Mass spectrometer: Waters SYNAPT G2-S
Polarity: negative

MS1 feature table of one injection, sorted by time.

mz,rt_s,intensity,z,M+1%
491.356,738,3.9e2,1,43
553.865,738,3.1e2,-,-
791.759,738,1.9e2,-,-
334.923,741,5.7e2,-,-
842.777,741,4.6e2,-,-
138.020,741,4.6e2,-,-
794.708,741,3.9e2,-,-
244.975,741,3.4e2,-,-
197.992,741,2.4e2,-,-
326.903,741,2.3e2,-,-
840.727,741,1.6e2,-,-
820.720,746,5.7e2,-,-
586.803,746,4.1e2,-,-
389.159,746,3.7e2,-,-
574.776,746,2.1e2,-,-
783.737,746,1.6e2,-,-
798.722,746,1.5e2,-,-
173.082,746,1.5e2,-,-
784.797,746,1.1e2,-,-
233.972,750,2.9e2,-,-
838.686,750,2.1e2,-,-
838.734,750,2.0e2,-,-
311.200,750,1.7e2,-,-
213.015,754,7.8e2,-,-
642.761,754,4.8e2,-,-
338.866,754,4.2e2,-,-
434.852,754,4.1e2,-,-
712.741,754,4.1e2,-,-
246.037,754,4.0e2,-,-
213.037,754,2.7e2,-,-
135.971,754,2.1e2,-,-
406.853,758,5.9e2,-,-
836.689,758,4.3e2,-,-
728.721,758,2.5e2,-,-
602.775,758,2.1e2,-,-
408.851,762,2.3e2,-,-
448.835,762,2.2e2,-,-
637.816,762,2.2e2,-,-
224.999,762,2.1e2,-,-
815.769,762,2.0e2,-,-
364.859,762,1.9e2,-,-
364.867,766,7.4e2,-,-
121.030,766,4.8e2,-,-
654.797,766,4.6e2,-,-
754.727,766,2.3e2,-,-
792.737,766,2.2e2,-,-
341.005,766,2.2e2,-,-
190.927,766,2.0e2,-,-
136.041,766,1.6e2,-,-
340.202,766,1.4e2,-,-
628.786,769,3.8e2,-,-
128.960,774,5.9e2,-,-
491.358,774,3.5e2,-,-
599.092,774,2.7e2,-,-
128.035,774,2.7e2,-,-
816.768,774,1.9e2,-,-
752.729,778,5.6e2,-,-
254.905,778,4.9e2,-,-
135.895,778,4.6e2,-,-
181.977,778,3.3e2,-,-
196.024,778,3.0e2,-,-
516.807,778,2.9e2,-,-
432.843,778,2.8e2,-,-
569.830,778,2.6e2,-,-
137.892,778,2.5e2,-,-
178.051,782,8.3e2,-,-
531.104,782,4.5e2,-,-
183.013,782,4.4e2,-,-
822.713,782,3.8e2,-,-
574.773,782,2.2e2,-,-
763.760,782,2.0e2,-,-
738.752,786,4.3e2,-,-
151.012,786,3.3e2,-,-
822.703,786,3.1e2,-,-
469.905,786,2.8e2,-,-
322.892,791,8.1e2,-,-
474.841,791,6.9e2,-,-
237.944,791,5.0e2,-,-
644.763,791,4.0e2,-,-
460.862,791,3.6e2,-,-
323.168,791,3.2e2,-,-
696.775,794,6.3e2,-,-
502.842,794,6.0e2,-,-
780.735,794,5.9e2,-,-
558.800,794,5.5e2,-,-
794.708,794,5.3e2,-,-
134.865,794,4.8e2,-,-
351.220,794,4.7e2,-,-
395.129,794,4.3e2,-,-
726.726,794,4.2e2,-,-
180.923,794,3.8e2,-,-
809.758,794,3.8e2,-,-
250.145,794,3.6e2,-,-
796.706,794,3.5e2,-,-
752.715,794,3.4e2,-,-
353.198,794,3.3e2,-,-
132.900,794,2.3e2,-,-
337.205,794,2.2e2,-,-
349.911,794,2.2e2,-,-
848.766,798,8.0e2,1,54
542.827,798,7.2e2,-,-
764.759,798,6.8e2,-,-
806.780,798,6.8e2,-,-
764.801,798,6.8e2,-,-
827.782,798,4.6e2,-,-
822.759,798,4.6e2,-,-
801.773,798,3.8e2,-,-
125.929,798,3.3e2,-,-
136.863,798,2.9e2,-,-
793.785,798,2.7e2,-,-
274.885,802,5.0e2,-,-
144.044,802,3.8e2,-,-
132.868,802,3.7e2,-,-
114.990,802,3.4e2,-,-
246.887,811,7.7e2,-,-
265.828,814,6.2e2,-,-
600.228,814,4.9e2,-,-
231.871,814,3.3e2,-,-
187.881,814,3.1e2,-,-
206.972,819,7.2e2,-,-
232.058,819,5.8e2,-,-
217.861,819,5.7e2,-,-
258.915,819,5.0e2,-,-
199.941,819,2.0e2,-,-
245.067,822,8.0e2,-,-
166.910,822,6.2e2,-,-
391.844,822,6.1e2,-,-
407.815,822,4.0e2,-,-
394.891,822,3.9e2,-,-
437.848,822,2.7e2,-,-
506.770,822,2.5e2,-,-
414.787,822,2.5e2,-,-
221.876,822,2.3e2,-,-
498.783,822,2.0e2,-,-
482.810,826,8.5e2,-,-
350.857,826,8.3e2,-,-
323.855,826,8.0e2,-,-
395.780,826,7.1e2,-,-
237.908,826,7.0e2,-,-
605.754,826,6.9e2,-,-
225.897,826,6.4e2,-,-
117.936,826,6.3e2,-,-
241.902,826,5.8e2,-,-
190.873,826,4.8e2,-,-
346.839,826,4.5e2,-,-
388.801,826,4.4e2,-,-
193.917,826,4.2e2,-,-
137.899,826,3.9e2,-,-
469.782,826,3.8e2,-,-
478.772,826,3.7e2,-,-
375.844,826,3.5e2,-,-
191.936,826,3.4e2,-,-
591.724,826,3.0e2,-,-
416.846,826,3.0e2,-,-
222.846,826,2.9e2,-,-
287.891,826,2.7e2,-,-
378.777,826,2.7e2,-,-
473.757,826,2.1e2,-,-
556.813,831,6.8e2,-,-
463.767,831,6.7e2,-,-
418.846,831,6.2e2,-,-
233.930,831,6.2e2,-,-
618.784,831,5.6e2,-,-
439.888,831,5.5e2,-,-
495.739,831,5.3e2,-,-
443.830,831,4.4e2,-,-
260.862,831,4.3e2,-,-
527.821,831,4.0e2,-,-
776.632,831,3.8e2,-,-
496.783,831,3.8e2,-,-
247.894,831,3.7e2,-,-
508.770,831,3.5e2,-,-
624.802,831,3.5e2,-,-
531.755,831,3.5e2,-,-
326.803,831,2.6e2,-,-
162.934,831,2.3e2,-,-
346.802,831,2.3e2,-,-
161.944,831,1.7e2,-,-
225.870,831,1.7e2,-,-
161.926,834,8.0e2,-,-
278.853,834,8.0e2,-,-
428.794,834,5.8e2,-,-
196.914,834,4.8e2,-,-
354.835,834,4.1e2,-,-
506.776,834,3.5e2,-,-
452.812,834,3.3e2,-,-
401.830,834,2.9e2,-,-
426.801,834,2.7e2,-,-
311.834,834,2.6e2,-,-
456.791,834,2.5e2,-,-
197.903,834,2.3e2,-,-
490.804,834,2.1e2,-,-
692.789,834,2.0e2,-,-
574.759,839,4.2e2,-,-
241.887,839,3.4e2,-,-
153.921,839,2.7e2,-,-
673.741,839,2.7e2,-,-
644.742,839,2.0e2,-,-
537.772,839,1.8e2,-,-
226.876,839,1.6e2,-,-
266.833,839,1.5e2,-,-
550.796,842,3.8e2,-,-
595.697,842,3.7e2,-,-
650.758,842,2.0e2,-,-
244.880,847,3.9e2,-,-
663.689,847,2.7e2,-,-
642.738,847,2.4e2,-,-
559.791,847,2.1e2,-,-
582.774,850,3.3e2,-,-
398.865,850,2.9e2,-,-
491.809,850,2.6e2,-,-
176.961,850,2.4e2,-,-
399.863,850,1.7e2,-,-
529.794,854,2.5e2,-,-
514.787,854,2.5e2,-,-
212.004,854,2.2e2,-,-
456.787,854,1.4e2,-,-
595.805,862,2.8e2,-,-
313.847,862,2.2e2,-,-
549.806,862,1.8e2,-,-
241.883,870,4.1e2,-,-
318.880,870,2.6e2,-,-
377.858,870,2.6e2,-,-
627.777,870,1.7e2,-,-
306.918,870,1.5e2,-,-
466.857,875,2.5e2,-,-
